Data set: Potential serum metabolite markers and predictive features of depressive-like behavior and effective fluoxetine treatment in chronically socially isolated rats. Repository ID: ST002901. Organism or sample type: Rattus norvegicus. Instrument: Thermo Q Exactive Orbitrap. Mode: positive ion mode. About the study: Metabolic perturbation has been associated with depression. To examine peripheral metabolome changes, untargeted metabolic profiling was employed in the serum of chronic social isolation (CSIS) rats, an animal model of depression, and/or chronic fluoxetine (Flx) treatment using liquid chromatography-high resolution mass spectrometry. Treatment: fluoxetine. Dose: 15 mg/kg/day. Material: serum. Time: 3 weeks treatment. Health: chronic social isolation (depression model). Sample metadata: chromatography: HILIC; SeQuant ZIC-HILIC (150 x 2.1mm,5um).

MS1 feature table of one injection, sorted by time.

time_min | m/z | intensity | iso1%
3.93 | 83.058 | 5.2e5 | -
3.93 | 103.053 | 5.1e5 | -
3.93 | 225.106 | 4.8e5 | -
3.93 | 191.063 | 4.8e5 | -
3.93 | 121.088 | 4.3e5 | -
3.93 | 79.053 | 2.2e5 | -
3.98 | 130.159 | 1.4e6 | -
3.98 | 221.073 | 1.3e6 | -
3.98 | 115.050 | 9.9e5 | -
3.98 | 221.198 | 9.5e5 | -
3.98 | 221.020 | 6.4e5 | -
3.98 | 112.050 | 6.2e5 | -
3.98 | 90.055 | 6.2e5 | -
3.98 | 220.103 | 5.3e5 | -
3.98 | 91.950 | 2.1e5 | -
3.98 | 77.037 | 2.0e5 | -
3.98 | 130.065 | 1.9e5 | -
4.03 | 66.034 | 1.8e5 | -
4.09 | 239.089 | 1.0e6 | -
4.09 | 153.069 | 6.2e5 | -
4.09 | 116.061 | 5.3e5 | -
4.09 | 238.068 | 4.1e5 | -
4.09 | 237.999 | 4.1e5 | -
4.09 | 101.037 | 2.9e5 | -
4.09 | 248.083 | 2.8e5 | -
4.09 | 152.061 | 1.9e5 | -
4.09 | 89.038 | 1.5e5 | -
4.14 | 241.093 | 1.7e6 | -
4.14 | 219.094 | 1.4e6 | -
4.14 | 151.031 | 1.3e6 | -
4.14 | 237.105 | 1.2e6 | -
4.14 | 60.023 | 1.0e6 | -
4.14 | 475.190 | 8.7e5 | -
4.14 | 141.010 | 8.3e5 | -
4.14 | 140.026 | 8.2e5 | -
4.14 | 240.079 | 8.0e5 | -
4.14 | 154.023 | 6.6e5 | -
4.14 | 168.081 | 6.4e5 | -
4.14 | 154.077 | 5.2e5 | -
4.14 | 130.077 | 3.8e5 | -
4.14 | 138.994 | 3.6e5 | -
4.14 | 142.023 | 3.6e5 | -
4.14 | 143.085 | 3.5e5 | -
4.14 | 144.093 | 3.1e5 | -
4.14 | 143.007 | 2.8e5 | -
4.14 | 137.014 | 2.7e5 | -
4.14 | 177.046 | 2.6e5 | -
4.14 | 237.091 | 2.4e5 | -
4.14 | 374.361 | 2.4e5 | -
4.14 | 142.077 | 2.1e5 | -
4.14 | 114.010 | 2.0e5 | -
4.14 | 141.069 | 1.8e5 | -
4.14 | 60.274 | 1.8e5 | -
4.14 | 116.057 | 8.8e4 | -
4.19 | 238.059 | 7.2e5 | -
4.19 | 84.057 | 7.2e5 | -
4.19 | 330.336 | 6.2e5 | -
4.19 | 402.357 | 4.2e5 | -
4.19 | 172.088 | 3.2e5 | -
4.25 | 242.111 | 5.8e5 | -
4.25 | 209.072 | 2.3e5 | -
4.30 | 517.329 | 1.4e6 | 28
4.30 | 500.303 | 1.4e6 | 30
4.30 | 464.281 | 9.9e5 | 26
4.30 | 60.045 | 6.5e5 | -
4.30 | 390.356 | 4.4e5 | -
4.30 | 86.060 | 3.1e5 | -
4.30 | 522.285 | 2.6e5 | 27
4.30 | 647.338 | 2.1e5 | -
4.30 | 184.060 | 1.6e5 | -
4.30 | 72.081 | 1.3e5 | -
4.30 | 141.102 | 8.6e4 | -
4.30 | 495.651 | 7.6e4 | -
4.30 | 227.102 | 6.2e4 | -
4.30 | 230.175 | 5.5e4 | -
4.30 | 158.096 | 5.5e4 | -
4.30 | 328.320 | 4.9e4 | -
4.30 | 204.086 | 4.7e4 | -
4.30 | 374.191 | 4.2e4 | -
4.36 | 150.055 | 9.9e5 | 9
4.36 | 168.065 | 8.6e5 | 10
4.36 | 232.154 | 3.8e5 | -
4.36 | 482.292 | 3.6e5 | 34
4.36 | 402.111 | 2.0e5 | -
4.36 | 146.060 | 1.9e5 | -
4.36 | 225.086 | 1.5e5 | -
4.36 | 531.309 | 1.5e5 | -
4.36 | 219.174 | 1.4e5 | -
4.36 | 162.055 | 1.2e5 | -
4.36 | 242.011 | 8.2e4 | -
4.36 | 236.022 | 6.7e4 | -
4.36 | 206.048 | 5.1e4 | -
4.36 | 235.089 | 4.8e4 | -
4.36 | 166.065 | 4.8e4 | -
4.36 | 126.055 | 4.5e4 | -
4.36 | 161.107 | 3.9e4 | -
4.42 | 362.325 | 1.7e6 | 20
4.42 | 137.045 | 5.6e5 | -
4.42 | 251.077 | 2.8e5 | -
4.42 | 233.112 | 1.7e5 | -
4.42 | 267.115 | 1.6e5 | -
4.42 | 229.118 | 1.1e5 | -
4.42 | 211.108 | 4.1e4 | -
4.42 | 247.128 | 4.0e4 | -
4.42 | 236.083 | 3.7e4 | -
4.42 | 168.069 | 2.1e4 | -
4.42 | 149.042 | 1.9e4 | -
4.47 | 304.128 | 2.3e5 | -
4.47 | 265.128 | 9.3e4 | -
4.47 | 200.091 | 7.0e4 | -
4.47 | 247.038 | 4.9e4 | -
4.47 | 217.056 | 4.7e4 | -
4.47 | 131.089 | 3.3e4 | -
4.47 | 92.037 | 2.3e4 | -
4.53 | 144.982 | 1.6e6 | -
4.53 | 168.065 | 9.5e5 | -
4.53 | 146.980 | 6.8e5 | -
4.53 | 116.070 | 6.4e5 | -
4.53 | 88.039 | 6.3e5 | -
4.53 | 74.096 | 6.1e5 | 5
4.53 | 400.115 | 5.9e5 | 22
4.53 | 132.044 | 2.3e5 | -
4.53 | 178.133 | 1.5e5 | -
4.53 | 83.051 | 1.2e5 | -
4.53 | 449.246 | 1.0e5 | -
4.53 | 61.041 | 8.4e4 | -
4.53 | 222.184 | 7.7e4 | -
4.53 | 170.096 | 6.2e4 | -
4.53 | 177.066 | 6.0e4 | -
4.53 | 103.955 | 5.7e4 | -
4.53 | 202.143 | 4.9e4 | -
4.53 | 862.620 | 3.8e4 | -
4.53 | 187.107 | 3.7e4 | -
4.53 | 272.123 | 3.7e4 | -
4.53 | 63.044 | 3.5e4 | -
4.53 | 61.035 | 2.5e4 | -
4.53 | 89.071 | 2.2e4 | -
4.53 | 628.536 | 2.0e4 | -
4.58 | 334.294 | 3.5e5 | -
4.58 | 98.060 | 3.4e5 | -
4.58 | 279.115 | 3.2e5 | -
4.58 | 122.096 | 2.7e5 | -
4.58 | 196.169 | 2.4e5 | -
4.58 | 230.248 | 2.3e5 | -
4.58 | 239.120 | 1.9e5 | -
4.58 | 283.121 | 1.7e5 | -
4.58 | 498.287 | 1.6e5 | 30
4.58 | 515.313 | 1.3e5 | 33
4.58 | 83.069 | 1.2e5 | -
4.58 | 434.382 | 9.6e4 | -
4.58 | 133.052 | 9.6e4 | -
4.58 | 267.133 | 9.5e4 | -
4.58 | 480.276 | 8.6e4 | 37
4.58 | 157.076 | 8.4e4 | -
4.58 | 462.266 | 8.3e4 | -
4.58 | 245.091 | 7.0e4 | -
4.58 | 83.080 | 6.0e4 | -
4.58 | 600.373 | 6.0e4 | -
4.58 | 285.143 | 5.5e4 | -
4.58 | 227.138 | 5.0e4 | -
4.58 | 228.232 | 5.0e4 | -
4.58 | 194.092 | 4.4e4 | -
4.58 | 440.372 | 4.3e4 | -
4.58 | 117.057 | 3.6e4 | -
4.58 | 278.032 | 3.5e4 | -
4.58 | 306.100 | 3.2e4 | -
4.58 | 713.094 | 3.0e4 | -
4.58 | 175.131 | 2.6e4 | -
4.58 | 105.953 | 2.3e4 | -
4.58 | 188.070 | 2.0e4 | -
4.58 | 121.072 | 2.0e4 | -
4.64 | 175.086 | 1.2e6 | 13
4.64 | 248.069 | 9.5e5 | 9
4.64 | 138.127 | 9.4e5 | 10
4.64 | 151.086 | 8.0e5 | 8
4.64 | 312.129 | 5.5e5 | 14
4.64 | 180.088 | 3.2e5 | -
4.64 | 231.043 | 2.9e5 | -
4.64 | 150.127 | 2.3e5 | -
4.64 | 461.078 | 1.7e5 | -
4.64 | 268.103 | 1.1e5 | -
4.64 | 183.068 | 7.3e4 | -
4.64 | 691.114 | 7.1e4 | -
4.64 | 116.049 | 4.4e4 | -
4.64 | 265.096 | 4.2e4 | -
4.64 | 344.315 | 4.1e4 | -
4.64 | 281.095 | 3.9e4 | -
4.69 | 708.140 | 5.2e5 | 23
4.69 | 478.105 | 4.7e5 | 15
4.69 | 136.039 | 3.7e5 | -
4.69 | 118.065 | 3.5e5 | 9
4.69 | 106.065 | 2.4e5 | -
4.69 | 406.351 | 2.3e5 | 20
4.69 | 151.123 | 2.1e5 | -
4.69 | 369.383 | 1.6e5 | -
4.69 | 135.057 | 1.1e5 | -
4.69 | 249.101 | 7.6e4 | -
4.69 | 218.138 | 6.1e4 | -
4.69 | 214.016 | 5.6e4 | -
4.69 | 364.095 | 4.8e4 | -
